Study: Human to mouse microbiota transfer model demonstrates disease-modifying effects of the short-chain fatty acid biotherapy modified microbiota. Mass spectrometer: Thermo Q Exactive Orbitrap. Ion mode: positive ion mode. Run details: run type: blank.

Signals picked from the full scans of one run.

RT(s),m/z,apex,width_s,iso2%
457,113.3348,1.1e6,7,-
457,404.2337,9.8e5,5,-
457,362.2419,9.4e5,6,-
457,256.1657,8.8e5,9,-
457,469.3397,7.0e5,8,-
458,453.3443,3.6e8,7,4
458,227.1759,2.1e8,5,2
458,679.5119,1.5e8,6,10
458,470.3710,6.3e7,7,4
458,351.2509,2.5e7,5,-
458,387.2494,2.2e7,6,-
458,696.5387,1.9e7,6,10
458,701.4943,1.8e7,5,12
458,475.3263,1.4e7,5,-
458,151.0968,2.7e6,5,-
458,464.3347,1.9e6,4,-
458,613.4172,1.9e6,6,-
458,261.1211,1.7e6,5,-
458,209.1654,1.4e6,6,-
458,100.1125,1.4e6,5,-
458,226.1804,1.2e6,5,-
458,216.1601,8.6e5,7,-
458,213.1782,7.7e5,7,-
458,97.6839,7.6e5,7,-
458,224.0923,7.0e5,5,-
458,100.1091,7.0e5,8,-
458,680.4533,7.0e5,7,-
458,129.1025,6.9e5,9,-
458,198.1493,6.6e5,6,-
458,435.3327,6.0e5,7,-
458,169.8765,5.0e5,6,-
459,340.2598,5.9e8,6,-
459,453.8458,1.3e7,6,-
459,239.1396,1.1e7,5,-
459,599.4027,5.2e6,6,-
459,227.6775,5.2e6,5,-
459,217.1076,3.3e6,4,-
459,252.1445,2.5e6,4,-
459,188.1288,2.1e6,5,-
459,235.1179,2.0e6,5,-
459,85.0640,1.9e6,6,-
459,244.2019,1.7e6,6,-
459,129.0524,1.6e6,5,-
459,228.1235,1.6e6,5,-
459,244.1909,1.5e6,5,-
459,100.0758,1.3e6,6,-
459,412.7962,1.2e6,5,-
459,300.2050,1.2e6,6,-
459,257.1000,1.1e6,5,-
459,155.1182,1.1e6,6,-
459,371.2653,1.0e6,5,-
459,343.3080,9.2e5,9,-
459,173.0807,9.1e5,6,-
459,187.1448,9.1e5,7,-
459,598.4186,8.9e5,3,-
459,210.1113,7.9e5,5,-
459,452.3585,7.7e5,8,-
459,89.0711,7.3e5,5,-
459,159.1130,7.2e5,3,-
459,183.1020,7.1e5,7,-
459,85.1894,6.9e5,6,-
459,195.0659,6.9e5,8,-
459,307.2138,6.3e5,7,-
459,230.1752,6.3e5,6,-
459,271.0606,5.8e5,6,-
459,204.1236,5.8e5,5,-
459,114.0664,4.8e5,4,-
460,123.0555,1.5e7,4,-
460,124.0971,1.4e7,5,-
460,107.0705,9.8e6,5,-
460,276.7286,6.2e6,9,-
460,170.1180,4.6e6,5,-
460,413.2886,3.1e6,4,-
460,331.2543,2.9e6,10,-
460,89.0598,1.8e6,4,-
460,372.2502,1.8e6,5,-
460,135.1018,1.6e6,3,-
460,148.0971,1.4e6,6,-
460,348.2575,1.3e6,7,-
460,130.0865,1.2e6,6,-
460,210.1326,1.0e6,3,-
460,202.1810,9.0e5,6,-
460,244.2641,8.3e5,18,-
460,270.1548,8.2e5,5,-
460,156.1023,7.9e5,3,-
460,223.1146,7.4e5,4,-
460,228.2691,6.8e5,6,-
461,128.0708,7.7e5,9,-
462,275.2236,6.5e5,77,-
471,139.0506,7.3e5,21,-
473,124.0396,1.1e6,15,-
477,116.0708,1.0e6,17,-
477,156.0659,5.7e5,215,-
479,134.0815,4.6e6,11,-
479,106.0865,6.2e5,12,-
484,250.0516,8.5e5,27,-
484,225.1464,6.4e5,204,-
487,118.0865,1.8e6,83,-
489,637.3864,2.8e6,20,11
489,374.2374,7.0e5,56,-
